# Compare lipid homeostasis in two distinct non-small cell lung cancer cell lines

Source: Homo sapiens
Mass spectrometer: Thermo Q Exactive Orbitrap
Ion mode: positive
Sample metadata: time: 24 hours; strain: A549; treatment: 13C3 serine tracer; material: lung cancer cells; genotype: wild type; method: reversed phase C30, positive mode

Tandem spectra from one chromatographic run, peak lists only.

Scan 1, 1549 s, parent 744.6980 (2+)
**Tall (>25%)** 105.070 384.326 386.341 401.352
**Medium (5-25%)** 59.061 60.056 60.081 117.070 122.096 131.085 145.101 355.300 399.336 403.368 667.604
**Short (<5%)** 663.577

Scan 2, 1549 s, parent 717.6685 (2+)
**Tall (>25%)** 105.070 372.324 384.325 386.342 387.344 401.351 417.348
**Medium (5-25%)** 117.070 122.097 131.086 145.101 355.299 382.311 385.328 399.335 400.321 402.354 663.578

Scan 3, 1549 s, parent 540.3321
**Tall (>25%)** 65.142 133.065 180.360 233.497 350.724

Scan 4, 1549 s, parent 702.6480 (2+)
**Tall (>25%)** 105.070 384.326 385.329 401.352 402.355
**Medium (5-25%)** 106.073 117.070 131.085 132.088 145.101 355.299 356.302 358.310 368.302 666.601
**Short (<5%)** 122.096 187.148

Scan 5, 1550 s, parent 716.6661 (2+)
**Tall (>25%)** 105.070 384.326 386.341 401.351
**Medium (5-25%)** 117.070 122.096 131.085 355.300 358.309 375.336 387.344 388.347 403.367 667.609
**Short (<5%)** 145.101

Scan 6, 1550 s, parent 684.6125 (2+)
**Tall (>25%)** 100.112 105.070 117.070 131.085 382.386 383.389 384.326 385.329 402.354 648.638
**Medium (5-25%)** 101.115 145.101 355.299 356.303 381.383 384.393 386.341 401.353

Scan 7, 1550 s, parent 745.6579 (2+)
**Tall (>25%)** 105.070 384.326 385.328 386.341 387.345 401.353
**Medium (5-25%)** 60.081 91.992 106.073 117.070 122.096 131.085 355.298 402.355 403.367 404.372 665.597 668.614

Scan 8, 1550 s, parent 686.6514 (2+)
**Tall (>25%)** 105.070 384.326 385.329 386.341 387.345
**Medium (5-25%)** 106.073 117.070 122.096 131.085 355.301 356.301 401.353 402.355 403.367 404.371
**Short (<5%)** 132.089 145.101

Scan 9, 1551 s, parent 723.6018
**Tall (>25%)** 723.600
**Short (<5%)** 59.049 59.061 68.072 88.888 91.991 102.877 169.867 272.794 408.360 477.036

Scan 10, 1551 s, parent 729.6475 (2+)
**Tall (>25%)** 105.070 117.070 131.086 384.325 386.341 401.353 412.357 429.384
**Medium (5-25%)** 122.096 145.101 187.148 201.163 355.300 367.301 383.332 385.328 402.353 693.625

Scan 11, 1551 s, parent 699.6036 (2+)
**Tall (>25%)** 105.070 131.085 382.310 384.325 399.338 400.364 401.353
**Medium (5-25%)** 117.070 122.096 143.085 145.101 157.101 173.132 355.298 365.286 400.316 417.344 663.577

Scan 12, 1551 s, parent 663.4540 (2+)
**Tall (>25%)** 100.112 381.384 439.202 495.265 551.327
**Medium (5-25%)** 117.139 364.355 383.139 607.388 645.625
**Short (<5%)** 57.070 215.306 431.475 592.446

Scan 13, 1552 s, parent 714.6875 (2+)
**Tall (>25%)** 105.070 386.341 415.376
**Medium (5-25%)** 122.096 384.326 385.328 401.351 403.368 414.371
**Short (<5%)** 106.073 387.344

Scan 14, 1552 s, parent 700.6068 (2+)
**Tall (>25%)** 105.070 131.086 384.324 385.329 386.342
**Medium (5-25%)** 106.073 117.070 122.096 143.017 143.086 355.299 382.311 383.313 400.358 401.357 402.357 658.326 708.633

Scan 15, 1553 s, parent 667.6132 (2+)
**Tall (>25%)** 100.112 105.070 382.386 383.393 384.326 384.401 386.341 649.651
**Medium (5-25%)** 101.115 117.070 117.138 122.097 131.086 355.298 365.359 367.376 381.384 385.405

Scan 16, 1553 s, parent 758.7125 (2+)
**Tall (>25%)** 74.096 105.070 384.326 401.352 414.373
**Medium (5-25%)** 58.065 59.049 117.070 131.085 145.102 355.298 386.341 431.398 695.633
**Short (<5%)** 344.261 403.473 412.357 426.061

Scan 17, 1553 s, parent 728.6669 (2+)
**Tall (>25%)** 105.070 384.325 386.340 401.352
**Medium (5-25%)** 117.070 122.096 131.085 145.101 192.522 213.597 215.180 355.299 367.300 382.384 383.390 455.463 647.633 665.596

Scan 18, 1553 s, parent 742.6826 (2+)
**Tall (>25%)** 58.065 105.070 384.324 386.340 401.351
**Medium (5-25%)** 74.096 90.683 100.112 121.044 131.086 142.307 164.058 195.889 235.164 272.436 390.955 403.367 414.370

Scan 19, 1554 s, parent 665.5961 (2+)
**Tall (>25%)** 100.112 381.383 383.399 647.644
**Medium (5-25%)** 83.085 117.138 364.357 366.372

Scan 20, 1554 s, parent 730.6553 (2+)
**Tall (>25%)** 105.070 384.326 386.341 401.352
**Medium (5-25%)** 117.070 131.085 355.299 403.368 667.613
**Short (<5%)** 122.096

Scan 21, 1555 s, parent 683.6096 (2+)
**Tall (>25%)** 100.112 105.070 381.384 382.387 383.390 384.326 401.352 647.635
**Medium (5-25%)** 101.115 117.070 117.138 131.085 145.101 355.298 364.356 365.361 366.363 367.299

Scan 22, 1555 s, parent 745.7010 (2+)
**Tall (>25%)** 105.070 384.325 385.329 386.341 387.344 401.353
**Medium (5-25%)** 60.081 106.073 117.070 122.096 131.085 355.299 356.301 402.354 403.367 404.373 665.597
**Short (<5%)** 145.101

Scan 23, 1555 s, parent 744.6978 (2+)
**Tall (>25%)** 105.070 384.325 386.341 401.352
**Medium (5-25%)** 59.060 60.056 60.081 117.069 122.096 131.086 145.101 355.299 382.310 399.337 403.367 667.611
**Short (<5%)** 663.583

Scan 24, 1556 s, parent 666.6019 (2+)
**Tall (>25%)** 100.112 381.383 382.386 383.399 384.402 648.647
**Medium (5-25%)** 101.115 117.139 364.356 365.359 366.372 367.376
**Short (<5%)** 83.085

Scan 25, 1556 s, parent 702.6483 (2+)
**Tall (>25%)** 105.070 384.326 385.329 401.352 402.356
**Medium (5-25%)** 106.073 117.070 118.073 122.096 131.085 132.089 145.101 355.299 356.302 358.310 368.301 666.598
**Short (<5%)** 159.116

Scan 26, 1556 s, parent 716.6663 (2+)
**Tall (>25%)** 105.070 384.326 386.342 401.353 403.368
**Medium (5-25%)** 117.070 122.096 131.086 355.298 358.310 375.338 387.343 388.348 667.612
**Short (<5%)** 367.298 372.322

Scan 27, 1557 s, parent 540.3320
**Tall (>25%)** 101.060 133.065 198.881 412.733 453.326

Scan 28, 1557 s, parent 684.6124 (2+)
**Tall (>25%)** 100.112 105.070 117.070 131.086 382.386 383.390 384.326 385.329 402.356 648.637
**Medium (5-25%)** 101.116 145.101 355.301 356.302 381.384 384.386 386.342 401.355

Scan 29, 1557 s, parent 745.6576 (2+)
**Tall (>25%)** 105.070 384.326 385.328 386.341 387.344 401.352
**Medium (5-25%)** 60.081 106.073 117.070 122.096 131.085 355.300 367.299 402.353 403.368 404.370 665.593 668.617

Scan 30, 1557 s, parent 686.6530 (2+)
**Tall (>25%)** 105.070 384.326 385.329 386.341 387.345
**Medium (5-25%)** 106.073 117.070 122.097 131.086 132.089 145.101 355.300 356.302 401.353 402.355 403.367 404.371

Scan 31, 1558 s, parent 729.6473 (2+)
**Tall (>25%)** 105.070 117.070 131.085 384.325 386.341 401.352 412.357 429.382
**Medium (5-25%)** 122.096 145.101 187.148 355.299 383.329 385.329 387.343 402.355 403.368 693.622

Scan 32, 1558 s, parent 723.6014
**Tall (>25%)** 723.600
**Short (<5%)** 59.060 62.987 70.976 84.904 91.991 202.959 354.956 429.223 518.317 641.702 695.634

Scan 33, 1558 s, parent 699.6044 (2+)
**Tall (>25%)** 105.070 382.309 384.325 401.351
**Medium (5-25%)** 91.992 117.070 122.096 131.086 143.085 145.101 159.117 355.297 386.340 399.336 400.316 400.363 417.344 663.583

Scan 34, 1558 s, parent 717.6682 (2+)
**Tall (>25%)** 105.070 131.086 372.325 382.311 384.325 385.329 386.341 387.346 401.353 417.347
**Medium (5-25%)** 117.070 122.096 355.300 399.338 400.321 402.355 404.372 663.579

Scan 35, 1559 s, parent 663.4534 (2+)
**Tall (>25%)** 100.112 381.383 439.202 495.266 551.327
**Medium (5-25%)** 57.070 117.139 327.076 364.357 383.140 607.390 645.629

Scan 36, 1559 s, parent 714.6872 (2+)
**Tall (>25%)** 105.070 386.341
**Medium (5-25%)** 106.073 122.096 131.085 384.327 385.329 403.370 414.372 415.377
**Short (<5%)** 117.070 358.308 387.345 401.352

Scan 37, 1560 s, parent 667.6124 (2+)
**Tall (>25%)** 100.112 105.070 382.387 383.393 384.326 384.401 386.341 649.650
**Medium (5-25%)** 101.115 117.070 117.138 122.096 131.085 145.101 355.299 367.374 381.383 385.404

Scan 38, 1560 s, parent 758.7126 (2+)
**Tall (>25%)** 74.096 105.070 384.326 401.353 414.373
**Medium (5-25%)** 58.065 117.069 131.085 386.341 412.360 431.399
**Short (<5%)** 122.096 272.641

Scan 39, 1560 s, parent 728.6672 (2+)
**Tall (>25%)** 105.070 384.325 386.341 401.352
**Medium (5-25%)** 60.081 91.992 117.070 131.085 145.101 159.115 355.299 367.298 382.387 403.369 647.639 665.596
**Short (<5%)** 100.112 662.348

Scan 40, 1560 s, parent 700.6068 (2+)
**Tall (>25%)** 105.070 131.086 384.326 385.328 386.341 401.358
**Medium (5-25%)** 106.073 117.070 122.097 143.016 315.397 382.310 383.313 399.336 400.351 402.352 418.350 695.712

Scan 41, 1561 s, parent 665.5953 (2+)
**Tall (>25%)** 100.112 364.357 381.383 383.399 647.644
**Medium (5-25%)** 83.085 117.139 366.372

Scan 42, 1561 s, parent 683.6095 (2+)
**Tall (>25%)** 100.112 105.070 381.384 382.386 383.390 384.326 401.352 647.635
**Medium (5-25%)** 101.115 117.070 117.139 131.085 145.101 355.300 364.356 365.360 366.364 386.341

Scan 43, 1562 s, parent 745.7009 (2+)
**Tall (>25%)** 105.070 384.326 385.329 386.341 387.344 401.353
**Medium (5-25%)** 60.081 117.070 122.096 131.086 145.101 355.298 356.300 402.356 403.368 404.372 665.596 668.616

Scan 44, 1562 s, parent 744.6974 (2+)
**Tall (>25%)** 105.070 384.325 386.341 401.352
**Medium (5-25%)** 59.061 60.081 117.070 122.096 131.085 355.298 399.336 403.368 667.609
**Short (<5%)** 60.056 145.101 382.308

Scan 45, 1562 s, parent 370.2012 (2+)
**Tall (>25%)** 370.201
**Medium (5-25%)** 84.081 198.185 325.329 328.155
**Short (<5%)** 70.065 86.060 101.060 107.049 110.096 131.049 133.065 145.065 199.189 204.102 216.215 324.326 352.190

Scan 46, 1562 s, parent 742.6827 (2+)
**Tall (>25%)** 58.065 105.070 384.327 386.341 401.352 403.368
**Medium (5-25%)** 58.729 74.096 100.112 101.366 117.070 122.096 276.643 355.297 414.372 452.384 667.610 735.277

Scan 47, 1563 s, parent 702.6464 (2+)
**Tall (>25%)** 105.070 384.326 385.329 401.352 402.356
**Medium (5-25%)** 106.073 117.070 122.096 131.085 132.089 145.101 355.298 356.301 358.310 368.302 375.337 666.602
**Short (<5%)** 187.148

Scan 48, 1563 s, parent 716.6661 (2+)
**Tall (>25%)** 105.070 384.326 386.341 401.352
**Medium (5-25%)** 117.070 122.096 131.086 145.101 355.298 358.310 372.326 387.344 388.347 403.368 667.613
**Short (<5%)** 375.336

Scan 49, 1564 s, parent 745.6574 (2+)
**Tall (>25%)** 105.070 384.326 385.330 386.341 387.345 401.353
**Medium (5-25%)** 60.081 106.073 117.070 122.097 131.085 145.101 355.301 402.356 403.369 404.371 665.598 668.617

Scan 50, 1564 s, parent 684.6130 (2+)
**Tall (>25%)** 100.112 105.070 131.085 382.387 383.389 384.326 385.329 401.352 402.356 648.638
**Medium (5-25%)** 117.070 145.101 355.296 356.302 366.363 381.385 384.394 386.340

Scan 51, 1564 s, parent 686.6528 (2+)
**Tall (>25%)** 105.070 384.325 385.329 386.341 387.344
**Medium (5-25%)** 106.073 117.070 122.096 131.085 145.102 355.299 356.301 401.351 402.355 403.368 404.370
**Short (<5%)** 132.089 668.614

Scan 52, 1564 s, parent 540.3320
**Tall (>25%)** 81.031 120.860 133.064 144.040 177.095 179.826 242.220 332.128 382.309

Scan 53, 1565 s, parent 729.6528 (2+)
**Tall (>25%)** 105.070 117.070 131.085 384.325 386.342 401.352 412.357 429.382
**Medium (5-25%)** 122.096 143.086 145.101 201.163 355.299 383.330 385.328 387.345 402.355 403.367

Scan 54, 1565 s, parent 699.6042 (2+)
**Tall (>25%)** 105.070 131.085 382.310 384.326 399.336 401.353
**Medium (5-25%)** 81.070 105.000 117.070 122.096 143.085 145.101 353.282 355.299 367.298 400.315 400.357 417.346

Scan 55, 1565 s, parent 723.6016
**Tall (>25%)** 723.600
**Short (<5%)** 59.049 59.060 64.012 285.210 315.720 384.041 495.268 518.991 560.340 589.180 645.628

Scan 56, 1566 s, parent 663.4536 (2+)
**Tall (>25%)** 100.112 381.383 439.202 495.265 551.327
**Medium (5-25%)** 57.070 117.138 364.358 383.140 607.389 645.627

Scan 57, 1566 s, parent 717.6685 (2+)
**Tall (>25%)** 105.070 131.085 384.325 385.327 386.340 387.345 399.337 401.353 417.348
**Medium (5-25%)** 117.070 122.096 355.299 359.313 372.325 382.309 400.321 402.353 663.578

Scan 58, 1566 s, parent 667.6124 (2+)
**Tall (>25%)** 100.112 105.070 382.386 383.392 384.326 384.401 386.341 649.652
**Medium (5-25%)** 101.115 117.070 117.138 131.086 355.298 365.359 367.376 381.383 385.405 401.352

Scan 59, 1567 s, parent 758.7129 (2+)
**Tall (>25%)** 74.096 105.070 384.326 401.352 414.372
**Medium (5-25%)** 58.065 117.070 122.096 131.085 145.102 355.301 386.339 403.366 414.319 431.402
**Short (<5%)** 95.085 382.308 685.358

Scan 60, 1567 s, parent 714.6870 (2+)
**Tall (>25%)** 105.070 386.341
**Medium (5-25%)** 106.073 117.070 122.096 131.086 384.325 385.330 403.368 414.373 415.376
**Short (<5%)** 58.065 401.351
